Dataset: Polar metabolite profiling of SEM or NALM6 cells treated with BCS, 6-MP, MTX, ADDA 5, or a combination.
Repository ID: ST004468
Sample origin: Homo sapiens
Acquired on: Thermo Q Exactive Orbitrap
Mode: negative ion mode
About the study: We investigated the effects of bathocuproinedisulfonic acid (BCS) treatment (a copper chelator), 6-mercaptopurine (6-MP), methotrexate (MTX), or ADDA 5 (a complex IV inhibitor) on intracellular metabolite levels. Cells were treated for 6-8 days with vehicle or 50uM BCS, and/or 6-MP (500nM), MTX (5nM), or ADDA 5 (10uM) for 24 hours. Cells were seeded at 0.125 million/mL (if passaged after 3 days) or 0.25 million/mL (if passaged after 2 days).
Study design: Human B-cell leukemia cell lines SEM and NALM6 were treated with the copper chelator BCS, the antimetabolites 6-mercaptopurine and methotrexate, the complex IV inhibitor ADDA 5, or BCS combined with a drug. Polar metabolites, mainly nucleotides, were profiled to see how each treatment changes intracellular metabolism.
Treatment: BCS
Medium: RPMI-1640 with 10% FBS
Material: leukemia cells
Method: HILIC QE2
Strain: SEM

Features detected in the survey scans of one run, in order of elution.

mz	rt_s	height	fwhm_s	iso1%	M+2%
273.977	476	7.5e5	7	-	-
89.024	476	7.5e5	7	-	-
303.975	476	7.3e5	7	-	-
275.980	476	6.7e5	7	-	-
117.021	476	5.0e5	7	-	-
71.014	476	4.8e5	9	-	-
172.027	476	4.8e5	10	-	-
381.079	476	4.0e5	4	15	-
189.053	476	4.0e5	6	-	-
261.981	476	3.9e5	4	-	-
232.974	476	3.9e5	4	-	-
83.014	476	3.8e5	7	-	-
177.042	476	3.7e5	9	-	-
234.062	476	3.5e5	4	-	-
213.992	476	3.4e5	4	-	-
205.987	476	3.4e5	4	-	-
233.982	476	3.2e5	4	-	-
382.063	476	3.1e5	17	-	-
362.084	476	3.0e5	7	-	-
200.018	476	2.9e5	6	-	-
199.011	476	2.7e5	4	-	-
242.982	476	2.7e5	6	-	-
245.982	476	2.5e5	4	-	-
290.100	476	2.3e5	6	-	-
217.036	476	2.2e5	13	-	-
148.053	476	2.2e5	9	-	-
216.979	476	1.7e5	4	-	-
120.058	476	1.6e5	6	-	-
133.016	479	1.9e6	7	-	-
209.031	479	1.4e6	7	-	-
85.030	479	9.8e5	7	-	-
119.036	479	5.9e5	7	-	-
83.025	479	5.7e5	7	-	-
218.031	479	3.8e5	7	-	-
355.052	479	3.7e5	4	-	-
128.001	479	3.4e5	7	-	-
161.011	479	3.2e5	7	-	-
159.031	479	3.2e5	10	-	-
270.008	479	2.5e5	6	-	-
189.005	479	2.4e5	7	-	-
148.035	479	2.1e5	7	-	-
82.030	479	1.8e5	7	-	-
323.063	481	1.6e6	6	-	-
335.018	481	1.0e6	9	-	-
403.061	481	9.9e5	3	15	15
390.049	481	6.1e5	6	-	-
409.044	481	5.7e5	6	14	9
262.057	481	5.5e5	6	-	-
283.265	481	5.1e5	6	-	-
433.080	481	5.1e5	6	15	-
305.052	481	5.0e5	6	-	-
336.075	481	4.6e5	6	17	-
377.053	481	4.2e5	6	-	-
406.044	481	4.1e5	4	-	-
382.966	481	4.0e5	6	-	-
375.038	481	4.0e5	6	-	-
303.036	481	3.8e5	6	-	-
243.051	481	3.4e5	6	-	-
257.031	481	3.3e5	3	-	-
408.060	481	3.1e5	6	-	-
377.073	481	2.8e5	6	-	-
234.063	481	2.8e5	6	-	-
111.021	481	2.7e5	19	-	-
231.052	481	2.7e5	3	-	-
357.095	481	2.7e5	3	-	-
431.077	481	2.7e5	3	-	-
233.048	481	2.5e5	8	-	-
331.049	481	2.4e5	6	-	-
351.012	481	2.4e5	9	21	-
334.058	481	2.4e5	6	-	-
291.009	481	2.2e5	6	-	-
330.047	481	2.1e5	6	-	-
432.084	481	1.7e5	6	-	-
333.028	482	2.4e5	10	-	-
350.976	482	3.7e5	6	-	-
362.042	483	1.8e6	9	-	-
378.049	483	1.5e6	6	12	47
362.054	483	1.5e6	6	13	-
277.038	483	1.3e6	9	-	-
346.079	483	9.8e5	6	17	-
477.070	483	6.7e5	6	17	-
327.048	483	6.4e5	4	15	-
361.058	483	4.3e5	6	-	-
276.041	483	3.7e5	10	13	-
365.054	483	3.5e5	9	19	-
397.009	483	3.4e5	7	-	-
335.060	483	3.1e5	13	-	-
393.049	483	3.0e5	6	-	-
255.063	483	2.8e5	9	-	-
465.070	483	2.7e5	7	-	-
319.048	483	2.3e5	9	-	-
379.033	483	2.3e5	7	-	-
495.081	483	1.8e5	9	-	-
449.075	483	1.7e5	6	-	-
476.073	483	1.7e5	6	-	-
364.992	484	1.3e6	9	-	-
380.065	484	7.8e5	10	12	-
308.051	484	5.3e5	7	-	-
328.068	484	3.5e5	6	-	-
335.064	484	3.0e5	12	-	-
